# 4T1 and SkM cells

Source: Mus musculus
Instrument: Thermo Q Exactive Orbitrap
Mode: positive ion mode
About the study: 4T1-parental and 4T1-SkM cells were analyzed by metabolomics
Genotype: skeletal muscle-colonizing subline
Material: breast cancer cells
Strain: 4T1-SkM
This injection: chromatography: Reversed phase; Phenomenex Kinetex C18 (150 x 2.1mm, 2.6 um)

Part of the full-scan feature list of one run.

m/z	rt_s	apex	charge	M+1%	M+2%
247.111	71	4.6e4	-	-	-
100.030	71	2.7e4	-	-	-
113.023	71	2.4e4	-	-	-
200.991	71	2.3e4	-	-	-
129.053	71	2.0e4	-	-	-
201.148	71	2.0e4	-	-	-
188.128	71	1.5e4	-	-	-
283.128	71	1.4e5	-	-	-
287.171	71	4.4e4	-	-	-
113.035	71	3.9e4	-	-	-
176.013	71	3.5e4	-	-	-
269.247	71	1.7e4	-	-	-
126.091	71	1.7e4	-	-	-
185.023	71	1.4e5	-	-	-
123.040	71	1.2e5	-	-	-
193.974	71	6.7e4	-	-	-
301.141	71	3.4e4	-	-	-
296.970	71	3.1e4	-	-	-
144.992	71	2.5e4	-	-	-
107.085	71	2.0e4	-	-	-
273.954	71	1.9e4	-	-	-
169.998	71	1.8e4	-	-	-
209.946	71	1.7e4	-	-	-
235.000	71	1.7e4	-	-	-
131.552	71	1.7e4	-	-	-
190.144	72	1.3e5	-	-	-
180.990	72	9.6e4	-	-	-
324.217	72	4.6e4	-	-	-
224.011	72	4.0e4	-	-	-
169.009	72	2.8e4	-	-	-
104.532	72	2.7e4	-	-	-
209.043	72	1.7e4	-	-	-
208.634	72	8.0e4	-	-	-
113.036	72	4.4e4	-	-	-
137.610	72	3.0e4	-	-	-
151.075	72	3.0e4	-	-	-
139.048	72	2.0e4	-	-	-
183.985	72	1.6e4	-	-	-
128.951	73	2.1e5	-	-	-
150.014	73	1.5e5	-	-	-
